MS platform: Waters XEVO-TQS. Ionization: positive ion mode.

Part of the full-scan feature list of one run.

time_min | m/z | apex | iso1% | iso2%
7.05 | 584.782 | 1.0e8 | - | -
7.05 | 583.822 | 1.0e8 | - | -
7.05 | 540.350 | 9.9e7 | - | -
7.05 | 540.222 | 9.9e7 | - | -
7.05 | 629.406 | 9.8e7 | - | -
7.05 | 584.846 | 9.7e7 | - | -
7.15 | 361.395 | 1.3e8 | - | -
7.22 | 359.602 | 1.3e8 | - | -
7.22 | 359.538 | 1.3e8 | - | -
7.22 | 361.459 | 1.3e8 | - | -
7.26 | 359.666 | 1.3e8 | - | -
7.26 | 590.416 | 1.2e8 | - | -
7.26 | 634.400 | 1.1e8 | - | -
7.26 | 634.528 | 1.1e8 | - | -
7.26 | 634.656 | 1.1e8 | - | -
7.26 | 590.352 | 1.1e8 | - | -
7.26 | 590.160 | 1.1e8 | - | -
7.26 | 634.336 | 1.1e8 | - | -
7.26 | 590.480 | 1.1e8 | - | -
7.26 | 590.608 | 1.1e8 | - | -
7.26 | 634.464 | 1.1e8 | - | -
7.26 | 590.288 | 1.1e8 | - | -
7.26 | 590.096 | 1.1e8 | - | -
7.26 | 590.544 | 1.0e8 | - | -
7.26 | 634.144 | 1.0e8 | - | -
7.26 | 590.224 | 1.0e8 | - | -
7.26 | 634.592 | 1.0e8 | - | -
7.26 | 634.208 | 1.0e8 | - | -
7.26 | 634.976 | 1.0e8 | - | -
7.26 | 546.176 | 9.9e7 | - | -
7.26 | 546.240 | 9.9e7 | - | -
7.26 | 590.032 | 9.7e7 | - | -
7.26 | 634.720 | 9.7e7 | - | -
7.26 | 590.672 | 9.6e7 | - | -
7.29 | 546.368 | 9.9e7 | - | -
7.29 | 546.496 | 9.6e7 | - | -
7.43 | 358.449 | 1.3e8 | - | -
7.43 | 617.370 | 1.3e8 | - | -
7.46 | 361.395 | 1.3e8 | - | -
7.46 | 529.401 | 1.3e8 | - | -
7.46 | 551.746 | 1.2e8 | - | -
7.46 | 551.874 | 1.1e8 | - | -
7.53 | 731.969 | 1.3e8 | - | -
7.53 | 732.033 | 1.3e8 | - | -
7.53 | 732.097 | 1.3e8 | - | -
7.53 | 732.161 | 1.3e8 | - | -
7.53 | 732.225 | 1.3e8 | - | -
7.53 | 732.289 | 1.3e8 | - | -
7.53 | 732.353 | 1.3e8 | - | -
7.53 | 732.417 | 1.3e8 | - | -
7.53 | 732.481 | 1.3e8 | - | -
7.53 | 732.545 | 1.3e8 | - | -
7.53 | 732.609 | 1.3e8 | - | -
7.53 | 776.719 | 1.3e8 | - | -
7.53 | 776.783 | 1.3e8 | - | -
7.53 | 777.039 | 1.3e8 | - | -
7.53 | 777.167 | 1.3e8 | - | -
7.53 | 777.231 | 1.3e8 | - | -
7.53 | 777.295 | 1.3e8 | - | -
7.53 | 776.655 | 1.3e8 | - | -
7.53 | 776.015 | 1.3e8 | - | -
7.53 | 776.079 | 1.3e8 | - | -
7.53 | 776.143 | 1.3e8 | - | -
7.53 | 776.591 | 1.3e8 | - | -
7.53 | 359.538 | 1.3e8 | - | -
7.53 | 777.103 | 1.3e8 | - | -
7.53 | 776.847 | 1.3e8 | - | -
7.53 | 776.975 | 1.3e8 | - | -
7.53 | 776.911 | 1.3e8 | - | -
7.53 | 775.951 | 1.3e8 | - | -
7.53 | 732.737 | 1.3e8 | - | -
7.53 | 732.673 | 1.3e8 | - | -
7.53 | 777.423 | 1.3e8 | - | -
7.53 | 821.533 | 1.3e8 | - | -
7.53 | 732.929 | 1.3e8 | - | -
7.53 | 732.993 | 1.3e8 | - | -
7.53 | 733.057 | 1.3e8 | - | -
7.53 | 777.359 | 1.3e8 | - | -
7.53 | 731.905 | 1.3e8 | - | -
7.53 | 733.121 | 1.3e8 | - | -
7.53 | 777.487 | 1.3e8 | - | -
7.53 | 733.185 | 1.3e8 | - | -
7.53 | 732.865 | 1.3e8 | - | -
7.53 | 777.551 | 1.3e8 | - | -
7.53 | 732.801 | 1.3e8 | - | -
7.53 | 733.313 | 1.2e8 | - | -
7.53 | 821.597 | 1.2e8 | - | -
7.53 | 775.887 | 1.2e8 | - | -
7.53 | 733.249 | 1.2e8 | - | -
7.53 | 821.661 | 1.2e8 | - | -
7.53 | 733.441 | 1.1e8 | - | -
7.63 | 361.459 | 1.3e8 | - | -
7.77 | 360.434 | 1.3e8 | - | -
7.77 | 358.449 | 1.3e8 | - | -
7.90 | 788.371 | 1.3e8 | - | -
7.90 | 788.435 | 1.3e8 | - | -
7.90 | 788.499 | 1.3e8 | - | -
7.90 | 788.563 | 1.3e8 | - | -
7.94 | 788.243 | 1.3e8 | - | -
7.94 | 359.538 | 1.3e8 | - | -
7.94 | 361.459 | 1.3e8 | - | -
7.97 | 788.179 | 1.3e8 | - | -
7.97 | 359.602 | 1.3e8 | - | -
7.97 | 361.523 | 1.3e8 | - | -
8.00 | 788.307 | 1.3e8 | - | -
8.00 | 788.627 | 1.3e8 | - | -
8.04 | 788.115 | 1.3e8 | - | -
8.04 | 359.666 | 1.3e8 | - | -
8.04 | 788.691 | 1.3e8 | - | -
8.04 | 788.755 | 1.3e8 | - | -
8.04 | 789.203 | 1.3e8 | - | -
8.04 | 788.947 | 1.3e8 | - | -
8.07 | 789.267 | 1.3e8 | - | -
8.07 | 789.331 | 1.3e8 | - | -
8.07 | 789.459 | 1.3e8 | - | -
8.07 | 788.883 | 1.3e8 | - | -
8.07 | 789.139 | 1.3e8 | - | -
8.07 | 788.819 | 1.3e8 | - | -
8.11 | 814.427 | 1.3e8 | - | -
8.11 | 789.395 | 1.3e8 | - | -
8.11 | 789.011 | 1.3e8 | - | -
8.14 | 787.346 | 1.3e8 | - | -
8.14 | 787.410 | 1.3e8 | - | -
8.14 | 787.474 | 1.3e8 | - | -
8.14 | 787.538 | 1.3e8 | - | -
8.14 | 787.602 | 1.3e8 | - | -
8.14 | 787.731 | 1.3e8 | - | -
8.14 | 787.923 | 1.3e8 | - | -
8.14 | 788.051 | 1.3e8 | - | -
8.14 | 360.434 | 1.3e8 | - | -
8.14 | 144.829 | 1.3e8 | - | -
8.14 | 145.021 | 1.3e8 | - | -
8.14 | 814.171 | 1.3e8 | - | -
8.14 | 814.491 | 1.3e8 | - | -
8.14 | 814.555 | 1.3e8 | - | -
8.14 | 815.259 | 1.3e8 | - | -
8.14 | 815.323 | 1.3e8 | - | -
8.14 | 144.893 | 1.3e8 | - | -
8.14 | 789.523 | 1.3e8 | - | -
8.14 | 789.075 | 1.3e8 | - | -
8.14 | 787.795 | 1.3e8 | - | -
8.14 | 814.043 | 1.3e8 | - | -
8.14 | 787.282 | 1.3e8 | - | -
8.14 | 787.218 | 1.3e8 | - | -
8.14 | 815.131 | 1.3e8 | - | -
8.14 | 787.858 | 1.3e8 | - | -
8.14 | 815.067 | 1.3e8 | - | -
8.14 | 787.154 | 1.3e8 | - | -
8.14 | 815.003 | 1.2e8 | - | -
8.14 | 813.531 | 1.2e8 | - | -
8.14 | 814.939 | 1.2e8 | - | -
8.14 | 813.467 | 1.2e8 | - | -
8.14 | 813.339 | 1.2e8 | - | -
8.14 | 787.090 | 1.1e8 | - | -
8.14 | 789.907 | 1.1e8 | - | -
8.14 | 813.979 | 1.1e8 | - | -
8.14 | 813.851 | 1.0e8 | - | -
8.14 | 813.275 | 1.0e8 | - | -
8.17 | 787.666 | 1.3e8 | - | -
8.17 | 787.987 | 1.3e8 | - | -
8.17 | 814.235 | 1.3e8 | - | -
8.17 | 814.299 | 1.3e8 | - | -
8.17 | 814.363 | 1.3e8 | - | -
8.17 | 814.619 | 1.3e8 | - | -
8.17 | 814.683 | 1.3e8 | - | -
8.17 | 814.747 | 1.3e8 | - | -
8.17 | 814.811 | 1.3e8 | - | -
8.17 | 144.957 | 1.3e8 | - | -
8.17 | 815.195 | 1.3e8 | - | -
8.17 | 815.387 | 1.3e8 | - | -
8.17 | 815.451 | 1.3e8 | - | -
8.17 | 815.515 | 1.3e8 | - | -
8.17 | 815.579 | 1.3e8 | - | -
8.17 | 848.486 | 1.3e8 | - | -
8.17 | 848.550 | 1.3e8 | - | -
8.17 | 789.587 | 1.3e8 | - | -
8.17 | 789.651 | 1.3e8 | - | -
8.17 | 814.107 | 1.3e8 | - | -
8.17 | 815.899 | 1.3e8 | - | -
8.17 | 789.715 | 1.3e8 | - | -
8.17 | 815.643 | 1.3e8 | - | -
8.17 | 789.779 | 1.3e8 | - | -
8.17 | 815.707 | 1.3e8 | - | -
8.17 | 815.771 | 1.3e8 | - | -
8.17 | 814.875 | 1.3e8 | - | -
8.17 | 813.403 | 1.2e8 | - | -
8.17 | 789.843 | 1.2e8 | - | -
8.17 | 815.835 | 1.2e8 | - | -
8.17 | 813.659 | 1.2e8 | - | -
8.17 | 813.595 | 1.1e8 | - | -
8.17 | 813.723 | 1.1e8 | - | -
8.17 | 813.787 | 1.1e8 | - | -
8.21 | 144.765 | 1.3e8 | - | -
8.21 | 144.701 | 1.3e8 | - | -
8.21 | 848.678 | 1.3e8 | - | -
8.24 | 145.085 | 1.3e8 | - | -
8.24 | 145.213 | 1.3e8 | - | -
8.24 | 145.149 | 1.3e8 | - | -
8.28 | 359.666 | 1.3e8 | - | -
8.28 | 361.523 | 1.3e8 | - | -
8.31 | 359.730 | 1.3e8 | - | -
8.31 | 361.587 | 1.3e8 | - | -
8.31 | 362.739 | 1.2e8 | - | -
8.34 | 789.203 | 1.3e8 | - | -
8.34 | 362.803 | 1.2e8 | - | -
8.34 | 362.483 | 1.1e8 | - | -
8.34 | 362.547 | 1.1e8 | - | -
8.34 | 362.675 | 1.1e8 | - | -
8.34 | 358.321 | 1.0e8 | - | -
8.34 | 362.419 | 1.0e8 | - | -
8.38 | 361.651 | 1.3e8 | - | -
8.38 | 788.819 | 1.3e8 | - | -
8.38 | 363.123 | 1.1e8 | - | -
8.41 | 788.691 | 1.3e8 | - | -
8.41 | 788.755 | 1.3e8 | - | -
8.41 | 361.715 | 1.3e8 | - | -
8.41 | 361.971 | 1.1e8 | - | -
8.41 | 361.907 | 1.1e8 | - | -
8.41 | 656.295 | 1.0e8 | - | -
8.41 | 656.231 | 9.9e7 | - | -
8.45 | 849.318 | 1.3e8 | - | -
8.45 | 848.357 | 1.3e8 | - | -
8.45 | 362.611 | 1.1e8 | - | -
8.48 | 145.085 | 1.3e8 | - | -
8.48 | 360.178 | 1.3e8 | - | -
8.51 | 788.051 | 1.3e8 | - | -
8.51 | 359.858 | 1.3e8 | - | -
8.51 | 359.922 | 1.3e8 | - | -
8.51 | 359.986 | 1.3e8 | - | -
8.51 | 360.114 | 1.3e8 | - | -
8.51 | 360.370 | 1.3e8 | - | -
8.51 | 144.893 | 1.3e8 | - | -
8.51 | 144.829 | 1.3e8 | - | -
8.51 | 144.765 | 1.3e8 | - | -
8.51 | 144.701 | 1.3e8 | - | -
8.51 | 144.637 | 1.3e8 | - | -
8.51 | 144.573 | 1.3e8 | - | -
8.51 | 144.509 | 1.3e8 | - | -
8.51 | 145.021 | 1.3e8 | - | -
8.51 | 144.957 | 1.3e8 | - | -
8.51 | 848.806 | 1.3e8 | - | -
8.51 | 848.421 | 1.3e8 | - | -
8.51 | 848.486 | 1.3e8 | - | -
8.51 | 848.550 | 1.3e8 | - | -
8.51 | 848.614 | 1.3e8 | - | -
8.51 | 848.678 | 1.3e8 | - | -
8.51 | 848.742 | 1.3e8 | - | -
8.51 | 789.203 | 1.3e8 | - | -
8.51 | 789.267 | 1.3e8 | - | -
8.51 | 789.331 | 1.3e8 | - | -
8.51 | 789.395 | 1.3e8 | - | -
8.51 | 789.459 | 1.3e8 | - | -
8.51 | 788.883 | 1.3e8 | - | -
8.51 | 789.075 | 1.3e8 | - | -
8.51 | 789.139 | 1.3e8 | - | -
8.51 | 145.277 | 1.3e8 | - | -
8.51 | 145.213 | 1.3e8 | - | -
8.51 | 145.149 | 1.3e8 | - | -
8.51 | 360.050 | 1.3e8 | - | -
8.51 | 360.242 | 1.3e8 | - | -
8.51 | 360.306 | 1.3e8 | - | -
8.51 | 362.867 | 1.2e8 | - | -
8.51 | 362.163 | 1.0e8 | - | -
8.55 | 604.501 | 1.3e8 | - | -
8.55 | 358.385 | 1.3e8 | - | -
8.55 | 848.870 | 1.3e8 | - | -
8.55 | 848.934 | 1.3e8 | - | -
8.55 | 848.998 | 1.3e8 | - | -
8.55 | 848.294 | 1.3e8 | - | -
8.55 | 788.947 | 1.3e8 | - | -
8.55 | 604.181 | 1.3e8 | - | -
8.55 | 604.693 | 1.3e8 | - | -
8.55 | 849.638 | 1.3e8 | - | -
8.55 | 846.821 | 1.3e8 | - | -
8.55 | 849.702 | 1.2e8 | - | -
8.55 | 848.101 | 1.2e8 | - | -
8.55 | 363.059 | 1.1e8 | - | -
8.55 | 849.766 | 1.1e8 | - | -
8.55 | 604.053 | 1.1e8 | - | -
8.55 | 362.035 | 1.1e8 | - | -
8.55 | 849.830 | 1.0e8 | - | -
8.55 | 363.187 | 1.0e8 | - | -
8.55 | 362.099 | 1.0e8 | - | -
8.55 | 850.150 | 1.0e8 | - | -
8.58 | 604.437 | 1.3e8 | - | -
8.58 | 604.565 | 1.3e8 | - | -
8.58 | 789.011 | 1.3e8 | - | -
8.58 | 604.309 | 1.3e8 | - | -
8.58 | 604.629 | 1.3e8 | - | -
8.58 | 846.693 | 1.3e8 | - | -
8.58 | 846.437 | 1.3e8 | - | -
8.58 | 846.757 | 1.3e8 | - | -
8.58 | 846.501 | 1.3e8 | - | -
8.58 | 849.190 | 1.3e8 | - | -
8.58 | 846.373 | 1.3e8 | - | -
8.58 | 849.126 | 1.3e8 | - | -
8.58 | 362.995 | 1.2e8 | - | -
8.58 | 846.885 | 1.2e8 | - | -
8.58 | 362.931 | 1.1e8 | - | -
8.58 | 850.214 | 1.1e8 | - | -
8.58 | 849.894 | 9.8e7 | - | -
8.62 | 848.229 | 1.3e8 | - | -
8.62 | 630.622 | 1.3e8 | - | -
8.62 | 630.494 | 1.3e8 | - | -
8.62 | 630.558 | 1.3e8 | - | -
8.62 | 604.373 | 1.3e8 | - | -
8.62 | 630.430 | 1.3e8 | - | -
8.62 | 604.757 | 1.3e8 | - | -
8.62 | 604.245 | 1.3e8 | - | -
8.62 | 848.165 | 1.3e8 | - | -
8.62 | 630.686 | 1.3e8 | - | -
8.62 | 630.751 | 1.3e8 | - | -
8.62 | 630.366 | 1.3e8 | - | -
8.62 | 630.302 | 1.3e8 | - | -
8.62 | 604.821 | 1.2e8 | - | -
8.62 | 630.815 | 1.2e8 | - | -
8.62 | 630.174 | 1.2e8 | - | -
8.62 | 604.885 | 1.1e8 | - | -
8.62 | 846.949 | 1.1e8 | - | -
8.62 | 631.007 | 1.1e8 | - | -
8.62 | 604.949 | 1.1e8 | - | -
8.62 | 630.110 | 1.1e8 | - | -
8.62 | 630.943 | 1.0e8 | - | -
8.65 | 359.666 | 1.3e8 | - | -
8.65 | 630.238 | 1.3e8 | - | -
8.65 | 604.117 | 1.3e8 | - | -
8.65 | 631.071 | 1.1e8 | - | -
8.65 | 630.878 | 1.1e8 | - | -
8.65 | 605.077 | 1.1e8 | - | -
8.65 | 605.013 | 1.0e8 | - | -
8.65 | 631.327 | 1.0e8 | - | -
8.65 | 847.077 | 1.0e8 | - | -
8.65 | 847.205 | 1.0e8 | - | -
8.68 | 359.730 | 1.3e8 | - | -
8.68 | 359.794 | 1.3e8 | - | -
8.68 | 361.587 | 1.3e8 | - | -
8.68 | 846.309 | 1.2e8 | - | -
8.68 | 847.333 | 1.2e8 | - | -
8.68 | 631.199 | 1.1e8 | - | -
8.68 | 631.135 | 1.1e8 | - | -
8.68 | 847.397 | 1.1e8 | - | -
8.68 | 605.141 | 1.1e8 | - | -
8.68 | 850.278 | 1.1e8 | - | -
8.68 | 847.461 | 1.0e8 | - | -
8.68 | 847.653 | 1.0e8 | - | -
8.68 | 847.525 | 1.0e8 | - | -
8.68 | 605.205 | 1.0e8 | - | -
8.68 | 847.589 | 1.0e8 | - | -
8.68 | 847.013 | 9.9e7 | - | -
8.68 | 631.391 | 9.7e7 | - | -
8.72 | 789.203 | 1.3e8 | - | -
8.72 | 789.075 | 1.3e8 | - | -
8.72 | 789.139 | 1.3e8 | - | -
8.72 | 849.446 | 1.3e8 | - | -
8.72 | 849.254 | 1.3e8 | - | -
8.72 | 849.510 | 1.3e8 | - | -
8.72 | 849.382 | 1.3e8 | - | -
8.72 | 361.779 | 1.2e8 | - | -
8.72 | 631.263 | 1.1e8 | - | -
8.72 | 847.269 | 1.1e8 | - | -
8.75 | 848.614 | 1.3e8 | - | -
8.75 | 577.163 | 1.3e8 | - | -
8.75 | 849.062 | 1.3e8 | - | -
8.75 | 577.099 | 1.3e8 | - | -
8.75 | 577.035 | 1.3e8 | - | -
8.75 | 576.011 | 1.2e8 | - | -
8.79 | 850.342 | 1.0e8 | - | -
8.82 | 359.730 | 1.3e8 | - | -
8.82 | 848.357 | 1.3e8 | - | -
8.82 | 848.486 | 1.3e8 | - | -
8.85 | 144.765 | 1.3e8 | - | -
8.85 | 816.540 | 1.3e8 | - | -
8.85 | 145.341 | 1.3e8 | - | -
8.85 | 145.277 | 1.3e8 | - | -
8.85 | 816.284 | 1.3e8 | - | -
8.85 | 816.411 | 1.3e8 | - | -
8.85 | 816.348 | 1.3e8 | - | -
8.85 | 816.219 | 1.3e8 | - | -
8.85 | 816.604 | 1.3e8 | - | -
8.85 | 816.476 | 1.3e8 | - | -
8.85 | 816.155 | 1.3e8 | - | -
8.85 | 816.668 | 1.3e8 | - | -
8.85 | 816.027 | 1.2e8 | - | -
8.85 | 816.732 | 1.2e8 | - | -
8.85 | 816.091 | 1.1e8 | - | -
8.85 | 816.796 | 1.1e8 | - | -
8.85 | 816.860 | 1.0e8 | - | -
8.89 | 146.878 | 1.3e8 | - | -
8.89 | 147.198 | 1.3e8 | - | -
8.89 | 147.134 | 1.3e8 | - | -
8.89 | 147.070 | 1.3e8 | - | -
8.89 | 147.006 | 1.3e8 | - | -
8.89 | 146.942 | 1.3e8 | - | -
8.89 | 575.499 | 1.3e8 | - | -
8.89 | 575.435 | 1.3e8 | - | -
8.89 | 575.371 | 1.3e8 | - | -
8.89 | 575.307 | 1.3e8 | - | -
8.89 | 575.243 | 1.3e8 | - | -
8.89 | 144.637 | 1.3e8 | - | -
8.89 | 144.573 | 1.3e8 | - | -
